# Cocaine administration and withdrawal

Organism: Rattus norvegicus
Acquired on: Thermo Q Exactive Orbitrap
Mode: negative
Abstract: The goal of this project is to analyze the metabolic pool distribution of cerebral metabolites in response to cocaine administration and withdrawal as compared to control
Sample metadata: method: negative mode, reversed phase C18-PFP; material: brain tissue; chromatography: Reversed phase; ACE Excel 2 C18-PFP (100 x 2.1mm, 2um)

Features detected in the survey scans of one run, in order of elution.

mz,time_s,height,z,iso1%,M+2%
985.3,220,3.1e4,-,-,-
915.8,220,2.2e4,1,33,-
898.4,220,1.6e4,-,-,-
955.4,220,1.2e4,1,59,-
899.0,220,1.1e4,1,64,-
656.4,220,6.5e3,1,21,-
279.2,220,6.0e3,-,-,-
587.5,220,5.7e3,1,32,-
903.4,221,2.2e4,1,57,-
680.1,221,2.0e4,1,24,-
899.3,221,1.7e4,1,40,-
685.3,221,6.2e3,-,-,-
927.6,221,6.0e3,-,-,-
143.1,221,2.2e4,-,-,-
405.2,221,1.4e4,-,-,-
933.7,222,3.4e4,1,57,-
944.8,222,8.2e3,1,51,-
197.1,222,7.0e3,-,-,-
669.1,222,6.3e3,-,-,-
325.2,222,6.1e3,-,-,-
830.8,223,2.4e4,-,-,-
726.8,223,9.5e3,-,-,-
430.4,223,8.6e3,-,-,-
486.3,223,6.2e3,-,-,-
358.2,223,5.8e3,-,-,-
705.2,223,3.0e4,-,-,-
853.1,223,2.9e4,-,-,-
881.3,223,2.0e4,-,-,-
682.5,223,1.2e4,-,-,-
777.4,224,8.4e3,-,-,-
283.3,224,8.6e3,-,-,-
257.2,225,3.8e4,1,15,-
806.2,225,2.0e4,-,-,-
905.0,225,6.2e3,1,54,-
241.1,225,2.0e4,1,24,-
755.3,225,1.6e4,-,-,-
905.4,225,5.8e3,-,-,-
998.0,226,1.8e4,1,51,-
820.6,226,1.9e4,1,51,26
751.6,226,1.5e4,1,13,-
802.3,227,2.7e4,1,16,-
641.7,227,1.3e4,-,-,-
973.7,227,1.5e4,1,50,29
430.4,227,1.1e4,1,33,-
330.2,227,1.0e4,1,22,-
802.9,227,1.0e4,-,-,-
198.2,227,7.9e3,-,-,-
780.5,228,8.4e3,-,-,-
779.9,228,2.3e4,1,46,-
614.9,229,2.2e4,-,-,-
969.8,229,8.1e3,1,40,-
439.2,229,5.9e3,-,-,-
228.4,229,6.8e3,-,-,-
657.2,230,1.1e4,1,32,-
796.1,230,7.6e3,-,-,-
770.6,230,7.5e3,1,29,-
665.8,230,3.7e4,1,21,-
887.9,230,1.7e4,1,37,-
281.2,230,1.5e4,1,24,-
770.9,230,1.0e4,1,22,-
876.7,230,6.8e3,-,-,-
532.3,231,1.3e4,-,-,-
930.9,231,6.5e3,1,57,-
996.1,231,5.8e3,-,-,-
698.2,231,2.0e4,1,37,-
601.4,231,1.3e4,1,32,13
931.2,231,6.3e3,1,58,-
249.1,231,6.0e3,-,-,-
364.2,232,2.1e4,1,22,10
708.2,232,2.0e4,1,19,9
988.2,232,1.5e4,1,48,22
748.8,232,1.4e4,1,48,14
363.2,232,1.2e4,-,-,-
987.4,232,1.2e4,-,-,-
998.7,232,1.2e4,1,95,-
944.9,232,9.4e3,-,-,-
566.6,232,5.8e3,-,-,-
599.0,232,1.8e4,1,9,-
927.3,232,1.1e4,1,29,-
609.9,232,1.1e4,-,-,-
762.3,232,1.1e4,-,-,-
944.4,232,8.1e3,-,-,-
346.1,233,1.8e4,1,25,-
744.7,233,1.4e4,1,38,-
860.3,233,1.1e4,-,-,-
762.7,233,9.0e3,-,-,-
761.7,233,8.8e3,-,-,-
477.4,233,3.3e4,1,27,-
834.3,233,1.4e4,-,-,-
430.3,233,8.3e3,1,36,-
813.8,233,7.1e3,-,-,-
499.4,233,6.8e3,1,31,-
238.2,233,6.3e3,-,-,-
595.8,233,5.8e3,-,-,-
650.5,234,2.1e4,-,-,-
411.3,234,8.6e3,-,-,-
636.3,234,1.4e4,-,-,-
250.7,235,1.4e4,-,-,-
809.9,235,9.6e3,-,-,-
269.2,235,8.8e3,-,-,-
373.3,235,6.8e3,-,-,-
150.0,235,6.0e3,-,-,-
852.8,236,1.4e4,1,30,-
692.5,236,9.2e3,1,45,-
483.4,236,6.7e3,1,22,-
518.1,236,6.2e3,-,-,-
809.4,236,6.0e3,1,62,-
863.4,236,9.7e3,-,-,-
436.3,236,7.8e3,-,-,-
905.1,237,6.1e3,1,27,-
758.8,237,5.7e3,-,-,-
411.3,237,1.1e4,-,-,-
907.2,237,6.5e3,-,-,-
980.8,238,1.6e4,1,41,12
680.3,238,1.5e4,-,-,-
265.1,238,1.3e4,1,18,-
787.8,238,1.1e4,-,-,-
849.6,238,7.9e3,-,-,-
834.4,238,2.9e4,1,11,-
629.8,238,2.7e4,-,-,-
787.2,238,2.1e4,-,-,-
974.8,238,8.1e3,-,-,-
731.6,238,7.8e3,-,-,-
730.8,238,7.8e3,-,-,-
838.2,239,3.8e4,1,15,-
670.5,239,3.5e4,-,-,-
242.2,239,2.1e4,-,-,-
669.5,239,1.8e4,-,-,-
274.2,239,1.8e4,1,23,-
783.5,239,1.1e4,-,-,-
975.5,239,5.9e3,-,-,-
298.2,240,1.3e4,1,25,12
444.3,240,1.7e4,1,23,-
802.8,241,8.2e3,1,53,-
350.3,241,8.1e3,1,34,-
862.8,241,1.2e4,-,-,-
647.0,241,8.1e3,1,22,-
850.1,241,7.8e3,-,-,-
730.3,242,1.1e4,-,-,-
974.3,242,6.8e3,-,-,-
282.1,242,6.6e3,-,-,-
458.3,242,6.6e3,1,35,-
697.8,242,2.1e4,-,-,-
766.4,242,1.6e4,1,35,-
791.5,242,1.3e4,-,-,-
940.4,242,1.1e4,-,-,-
574.5,242,8.1e3,1,19,-
313.2,242,5.8e3,-,-,-
415.2,242,5.8e3,1,44,-
931.0,243,1.9e4,-,-,-
987.0,243,8.9e3,-,-,-
973.7,243,7.1e3,-,-,-
781.0,243,3.7e4,-,-,-
332.2,243,2.2e4,1,24,15
777.2,243,1.5e4,-,-,-
442.3,243,1.4e4,1,22,-
987.6,243,8.1e3,-,-,-
794.5,243,1.1e4,-,-,-
740.4,243,6.0e3,-,-,-
776.7,244,2.8e4,-,-,-
846.0,244,1.1e4,-,-,-
456.3,244,7.3e3,1,47,-
204.1,244,6.3e3,-,-,-
624.5,244,6.2e3,1,41,-
469.3,244,5.7e3,-,-,-
845.4,244,2.3e4,-,-,-
355.1,244,2.2e4,1,21,-
795.0,244,1.1e4,-,-,-
253.1,244,1.1e4,-,-,-
662.0,244,9.3e3,-,-,-
410.3,245,3.1e4,1,24,14
155.2,245,1.5e4,-,-,-
290.2,245,7.6e3,-,-,-
271.3,246,1.7e4,-,-,-
614.8,246,1.3e4,-,-,-
984.4,246,9.5e3,-,-,-
531.3,246,2.7e4,1,38,21
786.1,246,7.7e3,-,-,-
637.1,246,6.9e3,1,38,-
593.0,247,1.0e4,-,-,-
321.3,247,7.8e3,-,-,-
907.5,247,6.8e3,-,-,-
763.1,247,6.4e3,-,-,-
761.7,247,6.6e3,-,-,-
879.8,248,1.9e4,1,37,-
629.1,248,1.3e4,1,18,-
141.1,248,1.2e4,-,-,-
819.8,248,1.1e4,-,-,-
838.4,248,1.0e4,-,-,-
442.3,248,7.4e3,1,36,-
963.5,248,7.0e3,-,-,-
680.6,248,6.6e3,-,-,-
305.2,248,5.9e3,-,-,-
819.3,248,3.1e4,-,-,-
594.3,248,3.0e4,1,20,-
839.2,248,1.9e4,-,-,-
296.7,248,1.9e4,-,-,-
679.8,248,1.9e4,1,15,-
695.9,248,1.8e4,-,-,-
616.3,248,8.2e3,-,-,-
294.1,248,7.6e3,-,-,-
197.1,249,6.2e3,-,-,-
466.3,251,1.2e4,1,50,-
314.3,251,7.9e3,-,-,-
528.4,251,7.0e3,1,49,-
589.4,251,6.6e3,1,47,-
502.3,251,6.4e3,-,-,-
549.7,251,6.1e3,1,37,-
791.2,251,1.0e4,1,51,-
437.3,252,8.1e3,1,38,-
257.2,252,9.0e3,-,-,-
471.4,253,2.7e4,1,33,-
385.2,253,1.3e4,1,37,-
468.4,253,7.2e3,-,-,-
493.5,253,5.7e3,-,-,-
872.1,253,3.3e4,-,-,-
653.5,253,8.5e3,-,-,-
307.3,254,7.8e3,-,-,-
206.7,254,6.4e3,-,-,-
871.7,254,1.8e4,-,-,-
310.3,254,8.0e3,-,-,-
436.4,254,6.7e3,-,-,-
224.2,255,6.3e3,-,-,-
413.3,255,1.3e4,-,-,-
720.0,255,6.7e3,-,-,-
602.7,256,2.4e4,1,31,8
401.2,256,7.7e3,1,34,-
228.3,256,6.2e3,-,-,-
804.8,256,9.6e3,1,53,-
431.3,256,7.6e3,-,-,-
281.2,257,2.2e4,1,31,-
357.2,257,1.1e4,1,30,-
253.2,257,6.2e3,-,-,-
434.1,257,7.8e3,1,44,-
654.7,258,6.3e3,-,-,-
347.2,259,1.2e4,1,31,-
571.4,259,6.5e3,-,-,-
484.5,259,6.2e3,-,-,-
471.4,259,9.4e3,-,-,-
299.1,259,8.8e3,-,-,-
404.4,260,8.5e3,-,-,-
314.1,260,1.5e4,-,-,-
487.3,260,1.1e4,1,45,-
336.2,260,5.7e3,-,-,-
423.3,261,3.2e4,1,25,14
414.3,261,1.4e4,-,-,-
397.3,261,1.2e4,1,22,-
445.3,261,1.2e4,1,43,-
227.2,261,1.0e4,-,-,-
914.5,261,7.6e3,-,-,-
467.3,261,6.5e3,-,-,-
211.2,261,8.1e3,-,-,-
745.1,262,1.2e4,1,44,-
226.2,262,1.9e4,-,-,-
252.1,262,1.0e4,-,-,-
351.3,262,1.0e4,1,25,-
342.1,262,6.6e3,-,-,-
345.2,262,6.3e3,-,-,-
410.3,262,2.0e4,-,-,-
846.8,262,1.3e4,-,-,-
242.2,262,1.3e4,-,-,-
206.2,263,1.0e4,-,-,-
307.2,264,3.7e4,1,18,-
413.2,264,1.3e4,-,-,-
391.1,264,1.1e4,1,37,-
497.1,264,8.2e3,1,29,-
519.3,264,6.1e3,-,-,-
449.3,264,5.8e3,-,-,-
331.2,265,2.1e4,1,26,-
346.1,265,6.6e3,-,-,-
297.3,265,1.3e4,1,29,-
350.3,265,6.3e3,-,-,-
955.2,266,1.5e4,-,-,-
311.3,266,6.6e3,-,-,-
970.6,267,8.8e3,-,-,-
187.1,267,7.8e3,-,-,-
493.3,267,2.3e4,-,-,-
235.2,267,2.3e4,-,-,-
304.1,267,1.5e4,1,23,12
808.9,267,7.9e3,-,-,-
559.0,267,7.4e3,-,-,-
255.2,268,1.7e4,-,-,-
466.2,268,1.0e4,-,-,-
467.3,268,6.1e3,-,-,-
239.1,268,7.5e3,-,-,-
281.2,269,8.8e3,-,-,-
793.6,269,7.7e3,1,43,-
943.6,270,2.0e4,-,-,-
954.5,270,1.1e4,-,-,-
357.0,270,7.9e3,-,-,-
955.1,271,2.0e4,-,-,-
356.4,271,8.3e3,-,-,-
965.7,271,8.2e3,1,67,-
704.9,271,5.9e3,-,-,-
515.3,271,3.5e4,1,25,12
598.9,271,1.3e4,1,35,-
528.3,271,1.2e4,-,-,-
621.1,271,1.0e4,1,43,-
392.3,272,8.3e3,-,-,-
529.4,272,7.6e3,-,-,-
166.2,272,2.4e4,-,-,-
424.3,272,2.2e4,-,-,-
355.2,272,2.2e4,-,-,-
392.4,272,9.6e3,-,-,-
367.2,272,9.1e3,-,-,-
461.2,272,7.7e3,-,-,-
446.3,272,7.4e3,-,-,-
439.1,272,9.5e3,-,-,-
830.1,272,6.4e3,-,-,-
341.2,273,2.9e4,1,29,-
444.3,273,2.4e4,1,33,-
436.2,273,1.3e4,1,33,-
425.1,273,1.2e4,1,33,-
211.1,273,1.8e4,-,-,-
951.9,274,9.5e3,-,-,-
761.4,274,8.9e3,-,-,-
174.3,274,7.5e3,1,22,-
736.5,274,5.9e3,-,-,-
246.1,274,1.1e4,1,28,-
505.3,274,5.8e3,-,-,-
283.3,275,1.1e4,-,-,-
215.2,275,1.0e4,-,-,-
403.2,275,2.3e4,1,39,-
307.2,275,1.1e4,-,-,-
508.8,275,5.8e3,1,45,-
337.3,276,8.2e3,-,-,-
476.3,276,6.2e3,-,-,-
262.1,277,1.6e4,-,-,-
388.3,277,7.8e3,-,-,-
366.3,277,6.7e3,-,-,-
278.2,277,6.5e3,-,-,-
264.2,277,6.1e3,-,-,-
452.2,278,1.5e4,-,-,-
474.3,278,1.0e4,-,-,-
187.1,278,7.6e3,-,-,-
643.8,278,6.2e3,-,-,-
621.5,278,2.9e4,1,32,13
310.3,278,1.1e4,-,-,-
424.3,278,9.2e3,-,-,-
446.3,278,8.7e3,-,-,-
587.0,279,3.7e4,1,42,-
398.9,279,2.0e4,-,-,-
609.4,279,1.7e4,1,55,25
631.2,279,1.3e4,1,34,-
504.6,279,1.0e4,-,-,-
463.3,279,7.9e3,1,35,27
338.3,279,7.5e3,-,-,-
586.3,279,7.3e3,-,-,-
649.2,279,7.3e3,1,63,-
421.2,279,7.0e3,-,-,-
416.4,279,7.1e3,-,-,-
671.3,279,6.7e3,-,-,-
221.1,279,6.6e3,-,-,-
413.3,279,6.2e3,-,-,-
417.0,280,3.2e4,1,22,-
299.3,280,2.5e4,1,29,-
667.3,280,1.0e4,1,37,-
689.4,280,8.9e3,-,-,-
773.0,280,6.5e3,1,61,-
439.2,280,2.0e4,1,35,-
522.8,280,1.2e4,-,-,-
644.9,280,6.4e3,-,-,-
375.1,280,5.8e3,-,-,-
606.4,281,6.0e3,-,-,-
593.2,281,6.4e3,1,39,-
167.0,283,1.4e4,-,-,-
269.0,283,6.0e3,-,-,-
357.3,283,2.6e4,1,22,-
440.9,283,1.2e4,1,39,-
339.3,284,1.0e4,-,-,-
315.2,284,1.0e4,-,-,-
271.2,284,8.2e3,-,-,-
395.2,284,8.1e3,1,35,-
487.7,284,8.1e3,-,-,-
301.2,284,1.0e4,-,-,-
401.0,285,9.2e3,-,-,-
272.9,285,9.0e3,-,-,-
356.4,287,1.8e4,-,-,-
303.2,287,1.7e4,1,22,-
425.2,287,1.6e4,1,35,-
484.6,287,5.8e3,1,35,-
320.3,287,5.7e3,-,-,-
281.2,287,1.1e4,-,-,-
250.8,288,1.3e4,-,-,-
227.1,288,1.7e4,-,-,-
348.1,288,8.9e3,-,-,-
350.1,288,6.3e3,-,-,-
502.3,288,6.2e3,-,-,-
179.1,288,6.2e3,-,-,-
465.9,288,6.1e3,-,-,-
374.3,289,3.1e4,1,27,-
145.0,289,1.3e4,-,-,-
505.9,289,2.2e4,1,38,-
228.4,289,1.2e4,-,-,-
209.1,289,1.2e4,-,-,-
406.3,290,1.7e4,1,28,-
317.2,290,1.2e4,-,-,-
471.3,290,6.3e3,-,-,-
370.4,290,5.9e3,-,-,-
405.3,290,9.8e3,-,-,-
